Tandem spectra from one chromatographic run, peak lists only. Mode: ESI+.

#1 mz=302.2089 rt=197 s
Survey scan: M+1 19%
strong (>30%): 85.068 86.100 145.051 162.086 172.951 202.119 260.966 302.209
medium (5-30%): 42.995 57.033 59.061 72.086 96.001 98.979 101.017 102.971 136.065 159.080 175.927 183.963 187.204 198.979 200.942 203.177 216.959 225.004 240.038 242.257

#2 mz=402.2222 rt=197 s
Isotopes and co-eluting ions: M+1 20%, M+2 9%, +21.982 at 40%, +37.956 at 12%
strong (>30%): 86.099
medium (5-30%): 116.077
weak (<5%): 70.071 146.824 150.062 174.066 190.103 202.117 205.037 229.164 254.960 256.968 257.863 258.163 258.972 263.896 264.058 265.117 266.829 269.838 271.940 272.956 276.165 279.722 280.091 281.004 281.976 285.069

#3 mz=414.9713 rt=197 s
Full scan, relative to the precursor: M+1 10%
strong (>30%): 256.972
medium (5-30%): 57.078 58.965 86.103 98.976 105.936 125.932 130.043 136.065 146.065 182.033 198.967 214.964 253.964 260.100 264.093 265.126 274.968 280.105 288.794 295.196 311.140 312.925 313.138 326.895 356.917 363.203 402.093

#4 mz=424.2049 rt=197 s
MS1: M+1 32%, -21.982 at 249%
strong (>30%): 281.141 327.146
medium (5-30%): 57.949 85.100 86.104 89.062 99.950 114.979 214.067 222.807 229.008 241.012 256.968 274.940 276.719 280.981 299.029 300.243 302.260 305.710 305.838 310.080 311.929 312.810 330.291 344.722 349.335 389.400

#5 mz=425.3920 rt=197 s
strong (>30%): 78.990 106.102 149.017 150.970 152.116 254.023 269.201 280.051 300.011 311.943 327.146 328.161 360.126 365.370 407.218 408.359
medium (5-30%): 292.215 293.027 295.849 298.932 302.759 303.028 303.152 303.872 304.183 304.836 318.004 328.334

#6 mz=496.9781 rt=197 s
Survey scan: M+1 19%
strong (>30%): 256.981 274.994 297.093 338.980 414.980
medium (5-30%): 127.073 136.067 137.970 177.996 184.070 201.859 268.065 296.783 316.265 320.926 354.918 367.875 370.868 373.954 374.376 392.838 393.047 399.872 425.130 425.350 441.710 443.040 483.389

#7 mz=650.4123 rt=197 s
strong (>30%): 60.066 62.946 87.060 87.901 89.063 133.072 148.167 207.141 225.781 254.998 283.207 338.967 382.308 441.332 442.398 446.054 446.249 449.000 449.161 449.801 451.317 452.874 454.026 454.238 456.265 539.901 590.961 611.394

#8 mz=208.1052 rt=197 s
strong (>30%): 178.131 192.143 193.160
medium (5-30%): 41.041 49.902 52.033 52.908 53.043 58.065 82.980 84.002 84.994 112.859 113.001 123.055 126.031 134.035 144.117 151.124 156.918 157.196 159.135 162.097 165.119 165.838 166.832 168.849 177.097

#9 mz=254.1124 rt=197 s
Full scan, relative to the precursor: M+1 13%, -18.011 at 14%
strong (>30%): 136.080
medium (5-30%): 91.057 119.053 123.045 147.056 165.063 208.176
weak (<5%): 45.033 70.065 88.078 140.015 213.081

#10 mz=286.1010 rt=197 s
strong (>30%): 46.067 76.923 89.059 98.982 112.052 130.050 136.077 137.067 141.091 143.034 147.054 150.132 151.119 154.072 156.818 166.052 168.112 185.901 187.093 187.783 190.072 193.005 217.258 220.011 223.985 241.010 244.986 269.097

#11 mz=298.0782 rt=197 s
strong (>30%): 98.977 256.974
medium (5-30%): 61.012 136.067 154.940 196.946 214.962
weak (<5%): 75.026 197.959 250.763

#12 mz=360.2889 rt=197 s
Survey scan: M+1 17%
strong (>30%): 85.031 98.975 214.962 256.968 298.354 360.289
medium (5-30%): 63.000 71.905 79.947 102.980 105.025 105.977 127.103 131.115 136.065 144.102 162.077 196.938 247.122 258.968 260.966 266.003 283.195 288.345 298.961 310.372 332.130 347.994

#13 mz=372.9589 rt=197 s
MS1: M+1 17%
strong (>30%): 43.908 123.058 136.064 154.896 163.151 196.950 214.954 240.990 242.288 253.906 256.977 269.026 270.915 272.908 286.811 312.932 330.945 360.268
medium (5-30%): 240.236 248.853 252.980 255.101 258.077 260.007 262.100 263.200 263.962 264.801

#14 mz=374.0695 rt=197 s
strong (>30%): 72.081 96.980 107.057 128.045 174.025 192.044 200.039 204.048 214.962 215.115 230.060 248.073 251.070 253.174 259.094 260.036 265.094 267.185 270.935 275.813 292.068 293.215 293.947 295.991 301.157 308.732 312.060 314.052

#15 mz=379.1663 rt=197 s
strong (>30%): 147.119 170.794 180.108 205.115 214.962 234.901 243.102 244.100 250.897 252.120 252.864 253.318 254.798 257.001 257.297 257.915 258.877 260.966 263.130 263.752 266.902 268.325 269.291 270.727 280.195 290.950 296.947 306.290

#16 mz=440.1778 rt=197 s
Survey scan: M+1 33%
strong (>30%): 256.972 296.974 357.983
medium (5-30%): 67.075 75.059 80.948 84.864 109.886 129.107 167.895 173.094 252.801 274.994 284.907 289.078 316.993 318.656 320.161 323.120 338.972 369.670 377.430 394.386 400.370 428.082 434.374 436.715 440.181

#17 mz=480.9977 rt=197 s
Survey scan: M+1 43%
strong (>30%): 256.979 340.309
medium (5-30%): 106.980 141.894 156.932 157.194 180.980 190.870 192.210 261.302 293.285 293.863 307.363 313.741 323.009 338.980 339.109 354.886 359.700 369.259 378.955 388.084 389.079 396.986 428.358 440.161 461.003 464.767

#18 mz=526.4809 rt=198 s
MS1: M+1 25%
strong (>30%): 103.992 166.939 173.929 218.095 288.348 335.040 344.029 360.836 412.088 425.681 481.269 491.372 496.269 526.486
medium (5-30%): 328.650 328.885 331.231 331.339 334.056 334.796 370.779 380.141 382.064 383.015 383.199 383.788 385.023 385.246

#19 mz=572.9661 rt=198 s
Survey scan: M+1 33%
strong (>30%): 60.005 68.018 83.030 190.926 199.153 232.816 342.087 356.769 384.868 391.439 413.933 414.963 423.668 425.008 446.888 462.289 470.776 470.920 483.040 493.708 498.033 501.259 501.955 510.965 513.102 526.473 543.142 548.556

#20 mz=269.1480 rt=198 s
strong (>30%): 136.064 137.070
medium (5-30%): 57.934 59.052 72.019 73.031 76.946 85.029 111.054 120.086 153.918 158.089 163.004 164.873 170.043 173.105 176.136 181.185 181.825 183.820 187.785 189.952 190.111 191.002 192.783 193.072 196.217 231.859

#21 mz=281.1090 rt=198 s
strong (>30%): 136.067 137.070 198.981
medium (5-30%): 57.077 58.068 73.049 85.031 98.975 146.042 149.034 150.038 151.034 152.076 152.928 186.079 190.121 192.087 194.912 201.873 202.055 204.819 208.253 216.984 236.941 248.979 263.228 263.787 281.108

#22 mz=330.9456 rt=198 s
strong (>30%): 59.063 98.989 136.065 312.945
medium (5-30%): 62.968 82.031 105.091 114.132 130.867 152.012 190.796 195.829 205.230 206.171 207.090 210.202 214.145 215.177 217.774 218.953 225.272 225.990 226.963 228.913 261.902 270.924 288.933 318.704

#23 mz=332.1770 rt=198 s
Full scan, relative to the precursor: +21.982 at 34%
strong (>30%): 86.099 87.057 112.038 154.133 169.074 173.136 195.088 212.124 223.073
medium (5-30%): 85.029 93.073 95.085 97.016 98.990 109.099 137.100 143.011 172.134 209.950 211.895 213.095 214.022 229.147 230.982 232.936 240.105 298.108 313.937

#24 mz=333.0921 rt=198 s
strong (>30%): 56.065 59.064 60.038 98.979 128.070 170.071 174.019 176.035 182.811 188.049 188.991 192.011 196.109 200.047 210.188 214.968 217.935 227.929 229.002 230.154 231.198 258.305 270.922 273.900 282.063 290.924 305.789 306.079

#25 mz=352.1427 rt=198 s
strong (>30%): 101.060 102.096 158.108 167.068 215.045 273.107 320.176 334.164 352.138
medium (5-30%): 211.243 219.259 229.100 231.290 231.886 232.925 234.010 236.999 239.877 241.158 245.292 246.199 247.012 248.288 248.939 250.054 261.241 262.130 262.758

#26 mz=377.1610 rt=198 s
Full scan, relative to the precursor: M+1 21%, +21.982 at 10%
strong (>30%): 243.096 256.974 377.163
medium (5-30%): 69.036 117.057 198.076 359.146
weak (<5%): 45.034 57.037 71.048 72.081 81.038 98.977 123.992 133.040 145.080 172.093 199.967 204.872 214.960 218.947 234.927 250.952 269.074 279.066 287.099 295.187 315.116

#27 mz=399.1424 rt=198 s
strong (>30%): 84.084 85.104 161.132 243.100 256.974 290.952 314.042 340.939 377.171 399.145
medium (5-30%): 59.059 87.028 92.863 111.051 115.063 123.931 143.041 162.065 180.986 214.968 232.043 274.996 285.905 292.861 294.970 295.996 296.967 307.149

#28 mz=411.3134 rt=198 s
strong (>30%): 52.947 85.064 96.088 149.037 238.217 253.947 256.983 270.288 275.043 276.170 277.098 280.082 281.837 283.988 284.220 288.073 290.792 293.762 320.183 329.107 364.884 368.280 370.135 376.371 378.165 389.095 394.322 399.150

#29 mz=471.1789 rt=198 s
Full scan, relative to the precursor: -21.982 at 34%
strong (>30%): 72.010 471.182
medium (5-30%): 65.977 313.367 314.378 315.758 316.945 318.009 321.810 324.227 326.077 328.347 328.778 328.895 329.407 332.360 340.036 350.684 355.400 357.712 358.869 359.162 369.846 410.965 414.728 438.499 443.200 466.845

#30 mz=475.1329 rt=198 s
strong (>30%): 42.039 154.888 196.091 235.834 256.979 341.071 344.874 348.852 355.082 385.086 389.914 392.000 414.957 415.117 435.227 471.170
medium (5-30%): 330.740 330.860 334.110 336.171 337.088 342.102 344.195 344.420 345.767 347.884 348.107 363.907

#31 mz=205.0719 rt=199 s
strong (>30%): 58.996 85.017 102.036 116.023 118.017 132.045 141.053 146.110 150.953 159.070 171.137 181.861 190.008
medium (5-30%): 132.837 133.879 134.105 134.892 135.162 136.124 137.822 141.850 143.856 144.061 145.111 146.892 147.013 149.883 153.847

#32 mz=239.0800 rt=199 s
strong (>30%): 98.979
medium (5-30%): 97.993 110.105 113.988 138.028

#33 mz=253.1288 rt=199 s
strong (>30%): 70.922 80.939 98.982 109.108 111.075 120.084 123.058 129.987 138.102 149.063 151.116 152.102 153.062 155.124 157.978 161.209 162.129 163.052 163.165 164.926 165.142 168.012 193.238 209.169 223.002 224.128 245.021 250.218

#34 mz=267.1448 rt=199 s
strong (>30%): 120.083
medium (5-30%): 98.990 136.064 137.051
weak (<5%): 56.044 56.963 74.068 84.033 86.092 93.074 102.043 103.061 111.872 119.012 120.913 124.011 128.127 149.068 151.055 176.044 178.071 179.074 184.936 185.041 226.024 228.029 232.098 250.180

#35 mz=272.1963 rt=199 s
strong (>30%): 85.033
medium (5-30%): 48.899 54.971 69.071 75.029 83.087 109.076 111.088 120.084 129.080 131.168 136.070 138.984 141.026 152.992 166.066 172.117 173.817 177.833 178.867 178.990 181.992 185.007 210.926 213.104 227.172 256.733 270.189

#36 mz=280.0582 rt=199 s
strong (>30%): 149.027 150.029
medium (5-30%): 57.069 58.071 101.062 154.060 201.050 234.184 249.123 262.194
weak (<5%): 44.029 58.901 59.047 97.993 100.061 117.074 136.065 151.057 156.974 187.089 193.095 194.933 198.006 199.082 202.069 207.937 241.938 270.203

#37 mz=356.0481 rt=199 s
strong (>30%): 256.977
medium (5-30%): 93.948 98.982 129.096 149.031 150.031 182.922 212.968 214.948 227.100 236.245 266.003 270.827 275.013 285.912 287.906 296.952 314.934 316.727 341.655
weak (<5%): 53.987 56.044 59.059 60.046 248.290 249.796 250.196 251.162

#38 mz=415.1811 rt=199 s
strong (>30%): 256.972 325.058
medium (5-30%): 60.055 72.080 76.972 92.895 98.979 122.074 133.051 136.057 139.100 144.053 176.121 183.157 194.024 200.029 202.237 224.107 231.183 232.128 259.085 265.117 274.980 280.100 283.131 286.047 302.130 303.062

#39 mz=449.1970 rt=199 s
strong (>30%): 59.062 233.099 256.974 325.058 391.055
medium (5-30%): 101.065 138.966 147.086 182.236 193.103 195.210 211.057 217.113 224.924 227.999 229.956 233.883 240.923 249.758 256.085 256.770 265.976 327.894 329.081 330.715 331.354 332.194 334.300

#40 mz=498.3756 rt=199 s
strong (>30%): 104.111 256.977 257.980 408.078 483.955 498.378
medium (5-30%): 118.869 124.125 132.832 136.069 156.958 169.803 184.081 199.800 206.256 213.781 227.883 245.836 262.180 268.157 269.210 286.827 289.827 303.806 325.055 325.940 326.349 328.857

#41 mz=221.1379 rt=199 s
strong (>30%): 42.959 56.047 62.983 82.978 86.083 90.959 93.019 93.865 96.073 98.979 123.890 136.934 142.126 143.987 144.864 147.959 149.914 154.823 158.082 161.075 162.049 165.081 168.820 170.060 175.104 177.124 186.085 212.228

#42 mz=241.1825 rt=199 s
strong (>30%): 98.978

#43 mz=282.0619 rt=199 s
strong (>30%): 98.978
medium (5-30%): 54.987 134.095 136.069 137.082 223.983 240.988
weak (<5%): 43.019 53.027 55.986 60.932 71.951 116.986 137.977 169.030 180.040 180.967 181.963 184.957 190.109 190.883 192.838 193.050 198.977 214.005 238.002 259.006 262.902

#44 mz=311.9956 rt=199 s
strong (>30%): 120.083 166.090
medium (5-30%): 60.046 102.056 130.055 136.065 152.008
weak (<5%): 172.082 189.111

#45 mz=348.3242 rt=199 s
strong (>30%): 98.986 100.997 102.059 120.086 136.067 152.007 166.086 169.059 182.022 205.971 208.216 214.215 227.067 247.858 282.302 312.306 313.280
medium (5-30%): 229.098 232.992 235.960 236.980 238.028 238.249 239.033 239.248 242.771 248.981 249.250

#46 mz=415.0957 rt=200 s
strong (>30%): 256.972 325.060
medium (5-30%): 50.958 81.049 98.976 115.050 119.088 122.073 144.051 157.142 167.097 177.010 196.924 202.947 214.960 265.124 274.975 280.103 283.131 286.049 292.176 303.052 313.024 313.922 315.368 343.078 380.124 385.081

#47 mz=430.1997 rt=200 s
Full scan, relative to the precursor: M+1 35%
strong (>30%): 136.067
medium (5-30%): 57.062 70.062 140.959 144.921 183.854 188.086 191.029 214.954 251.991 256.977 275.150 283.124 285.973 294.921 309.039 311.956 325.065 325.790 341.012 343.065 345.017 347.331 353.310 370.140 370.808 371.044 415.189

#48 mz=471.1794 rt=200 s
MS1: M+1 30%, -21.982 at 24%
strong (>30%): 47.069 61.008 136.065 254.785 282.075 284.948 287.778 311.961 312.803 312.999 314.134 320.951 323.883 324.159 338.755 351.727 356.169 356.349 356.939 358.265 359.196 361.801 376.173 380.108 398.665 423.035 428.908 430.164

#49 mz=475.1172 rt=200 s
strong (>30%): 256.977 368.935 385.070
medium (5-30%): 62.040 88.008 168.871 169.044 223.844 253.011 271.090 315.808 341.069 350.040 352.864 353.833 354.961 357.698 358.898 366.418 372.903 400.463 407.908 415.006 415.129 415.808 430.881 451.872 471.167

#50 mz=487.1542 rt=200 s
strong (>30%): 73.077 162.871 187.780 191.083 210.153 228.048 258.161 280.331 290.085 298.349 313.885 316.852 341.920 349.953 350.168 351.305 352.062 353.746 365.902 384.877 385.023 398.280 415.092 432.861 438.267 445.994 474.767 485.418

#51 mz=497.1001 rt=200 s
strong (>30%): 180.988 256.981 338.985 385.075 407.062 414.977 467.085
medium (5-30%): 122.084 133.079 153.990 184.079 203.203 228.928 286.777 324.685 325.063 341.250 344.942 370.876 376.830 408.467 411.785 425.316 425.974 427.396 436.947 445.893 458.023

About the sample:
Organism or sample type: Homo sapiens
Acquired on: ABI Sciex 6600 TripleTOF
Preparation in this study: Cells extracted with acetonitrile:methanol:water 2:2:1 with labeled internal standards, homogenized, sonicated, dried, reconstituted in 50% acetonitrile; HILIC (BEH Amide) UPLC with TripleTOF 6600 IDA, positive mode.
This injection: genotype: YEATS7 knockdown; material: breast cancer cells; strain: MCF-7; chromatography: Reversed phase; ACQUITY UPLC BEH Amide (100 x 2.1mm,1.7um)
Dataset: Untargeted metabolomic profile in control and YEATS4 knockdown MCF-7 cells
